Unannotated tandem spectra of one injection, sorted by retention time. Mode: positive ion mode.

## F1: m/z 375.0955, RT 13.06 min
#m/z	intensità
149.0613	0.237
181.0494	0.164
209.1232	0.155
210.1210	0.182
292.2013	0.298
293.1833	0.444
302.1825	0.714
314.0405	0.219
345.0609	0.717
346.1105	0.152
359.0803	0.213
360.0797	1.000
361.0907	0.207

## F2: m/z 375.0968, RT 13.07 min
#m/z	intensità
113.1110	0.197
121.1089	0.201
182.0723	0.171
203.1375	0.171
209.1296	0.230
292.1985	0.477
293.1805	0.609
302.1874	0.293
303.2170	0.174
333.1024	0.181
345.0589	0.671
360.0834	1.000
360.1487	0.411
361.0970	0.470

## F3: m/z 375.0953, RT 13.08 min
#m/z	intensità
109.0600	0.199
145.0972	0.109
273.1577	0.122
276.1740	0.124
292.1961	0.414
302.1772	0.395
318.1859	0.150
331.0785	0.156
345.0650	0.312
358.2422	0.128
359.0610	0.124
360.0814	1.000
360.1590	0.143
361.0957	0.143

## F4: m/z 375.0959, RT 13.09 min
#m/z	intensità
203.1696	0.300
209.1232	0.400
215.1084	0.288
292.2158	0.570
293.1944	0.547
299.0687	0.435
302.1872	1.000
345.0630	0.600
345.1916	0.347
346.0678	0.623
358.2310	0.476
360.0827	0.941
361.0772	0.547

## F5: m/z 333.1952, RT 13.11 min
#m/z	intensità
85.0277	0.427
107.0852	0.438
109.1003	0.275
113.0227	1.000
119.0850	0.401
121.1016	0.445
133.1022	0.283
135.0811	0.332
137.0587	0.280
145.1010	0.419
161.0962	0.273
161.1309	0.339
175.1129	0.421
187.1479	0.454

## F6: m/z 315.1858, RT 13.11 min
#m/z	intensità
81.0694	0.318
95.0861	0.323
97.0282	0.614
107.0854	0.250
135.0802	0.260
145.1010	1.000
157.0986	0.228
161.0988	0.225
161.1276	0.236
175.1130	0.242
189.1665	0.222
197.1293	0.454
199.1499	0.227
215.1425	0.601

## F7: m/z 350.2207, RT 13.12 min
#m/z	intensità
97.0287	0.391
113.0230	0.368
137.0588	0.292
145.1020	1.000
161.1302	0.285
187.1480	0.336
197.1300	0.204
215.1422	0.886
217.1593	0.707
225.1279	0.546
243.1380	0.664
269.1909	0.296
297.1847	0.671
315.1956	0.630

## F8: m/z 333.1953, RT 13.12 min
#m/z	intensità
81.0700	0.249
85.0282	0.327
107.0861	0.278
113.0235	1.000
119.0849	0.345
121.1010	0.341
133.1012	0.241
135.0793	0.420
145.1003	0.402
175.1118	0.436
185.0988	0.231
187.1482	0.476
205.1595	0.317
215.1447	0.243

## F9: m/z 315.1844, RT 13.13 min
#m/z	intensità
81.0690	0.321
97.0285	0.891
105.0689	0.282
107.0855	0.313
113.0218	0.306
133.0999	0.245
145.1013	1.000
146.1074	0.274
157.1019	0.233
175.1115	0.271
197.1309	0.608
215.1430	0.960
225.1267	0.565
243.1376	0.317

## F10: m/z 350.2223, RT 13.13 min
#m/z	intensità
97.0286	0.472
113.0236	0.171
137.0607	0.213
145.1016	1.000
146.1026	0.167
161.1300	0.166
205.1579	0.169
215.1433	0.948
217.1580	0.673
225.1268	0.425
243.1371	0.682
269.1897	0.217
297.1856	0.579
315.1932	0.577

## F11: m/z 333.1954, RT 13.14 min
#m/z	intensità
85.0284	0.297
95.0858	0.243
113.0229	1.000
119.0853	0.319
121.1004	0.342
133.1000	0.237
135.0807	0.317
137.0602	0.241
145.1010	0.388
161.0961	0.230
175.1119	0.418
187.1486	0.465
205.1595	0.294
215.1437	0.245

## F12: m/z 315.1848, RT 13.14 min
#m/z	intensità
81.0697	0.208
97.0285	0.843
105.0695	0.278
107.0856	0.236
121.0652	0.349
135.0798	0.204
145.1016	1.000
157.1023	0.267
161.0952	0.232
175.1111	0.272
197.1324	0.450
215.1428	0.850
225.1254	0.424
243.1380	0.236

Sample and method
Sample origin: Eremophila clarkei
Acquired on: micrOTOF-Q II
Material: leaf extract
Phylogenetic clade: h12
Setting: eremean
Title: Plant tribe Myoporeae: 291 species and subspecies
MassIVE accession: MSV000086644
